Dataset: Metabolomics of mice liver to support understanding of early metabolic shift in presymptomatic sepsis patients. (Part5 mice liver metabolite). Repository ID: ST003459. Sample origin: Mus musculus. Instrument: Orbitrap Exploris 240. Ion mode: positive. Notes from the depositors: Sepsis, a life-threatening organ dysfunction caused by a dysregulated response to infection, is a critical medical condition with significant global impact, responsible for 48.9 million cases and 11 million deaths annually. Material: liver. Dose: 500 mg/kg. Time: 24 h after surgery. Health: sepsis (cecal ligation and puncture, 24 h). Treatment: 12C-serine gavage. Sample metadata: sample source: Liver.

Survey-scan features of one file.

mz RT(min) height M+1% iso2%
177.112 5.67 2.6e5 - -
137.046 5.69 7.6e5 - -
251.077 5.69 7.4e5 - -
477.293 5.69 5.1e5 46 -
494.261 5.69 3.0e5 - -
273.059 5.69 2.9e5 - -
292.133 5.69 1.8e5 - -
241.215 5.69 1.3e5 - -
462.173 5.69 9.7e4 - -
377.146 5.70 4.3e5 20 -
324.155 5.70 1.1e5 - -
616.322 5.71 1.9e5 91 -
318.191 5.71 1.1e5 - -
233.149 5.72 1.3e5 - -
306.197 5.72 1.1e5 - -
203.139 5.73 8.1e5 - -
246.145 5.73 5.9e5 - -
69.045 5.73 5.4e5 - -
340.198 5.73 1.2e5 - -
229.118 5.73 1.1e5 - -
481.799 5.73 1.1e5 - -
225.121 5.73 1.0e5 - -
315.109 5.73 9.5e4 - -
268.127 5.73 8.1e4 - -
161.071 5.73 7.5e4 - -
256.850 5.75 3.5e5 - -
413.607 5.75 1.1e5 92 -
331.234 5.75 1.1e5 - -
357.747 5.75 9.0e4 - -
373.281 5.75 8.8e4 - -
300.202 5.76 2.9e5 - -
283.175 5.76 1.5e5 - -
365.182 5.76 8.9e4 - -
283.104 5.77 2.1e5 - -
281.150 5.77 1.5e5 - -
430.230 5.77 1.1e5 - -
372.170 5.77 8.5e4 - -
350.153 5.78 2.3e5 - -
261.145 5.78 2.3e5 - -
360.213 5.78 1.7e5 - -
263.889 5.78 1.4e5 - -
423.224 5.78 1.3e5 32 -
302.160 5.78 1.2e5 - -
595.325 5.78 8.0e4 - -
202.107 5.79 7.7e5 - -
242.150 5.79 5.0e5 10 -
243.134 5.79 4.6e5 12 -
269.159 5.79 4.5e5 13 -
90.055 5.79 4.4e5 - -
184.097 5.79 2.4e5 - -
258.074 5.79 2.1e5 - -
120.081 5.79 1.5e5 - -
282.143 5.79 1.3e5 - -
246.114 5.79 1.1e5 - -
629.670 5.79 9.6e4 136 -
221.116 5.79 7.5e4 - -
240.079 5.80 4.2e5 - -
384.115 5.80 2.9e5 - -
312.130 5.80 1.4e5 - -
118.086 5.82 9.1e5 - -
196.097 5.82 8.9e5 10 -
249.127 5.82 3.3e5 - -
179.070 5.82 2.8e5 - -
218.079 5.82 9.5e4 - -
136.076 5.82 9.3e4 - -
221.170 5.83 4.4e5 - -
265.122 5.83 1.7e5 - -
234.177 5.83 1.5e5 - -
659.372 5.84 3.2e5 - -
189.123 5.84 2.8e5 - -
254.094 5.84 2.6e5 - -
206.139 5.84 1.9e5 - -
247.129 5.84 1.7e5 - -
458.309 5.84 9.2e4 - -
477.234 5.85 4.9e5 24 -
223.108 5.85 4.7e5 12 -
501.314 5.85 3.1e5 - -
523.257 5.85 2.1e5 52 -
354.195 5.85 1.0e5 - -
132.102 5.86 4.3e5 - -
373.244 5.86 3.0e5 - -
208.097 5.86 1.4e5 - -
157.134 5.86 1.3e5 - -
299.190 5.86 1.1e5 - -
185.128 5.86 8.2e4 - -
252.109 5.88 1.4e5 - -
256.850 5.89 4.6e5 54 -
300.217 5.89 3.9e5 - -
290.171 5.89 2.0e5 - -
312.153 5.89 1.6e5 - -
255.132 5.89 1.0e5 - -
306.145 5.89 9.6e4 - -
589.260 5.90 1.5e5 - -
157.083 5.90 9.6e4 - -
417.246 5.90 8.6e4 - -
269.159 5.91 3.7e5 - -
663.353 5.91 2.1e5 84 -
281.099 5.91 2.0e5 - -
225.121 5.91 2.0e5 - -
331.198 5.91 1.3e5 - -
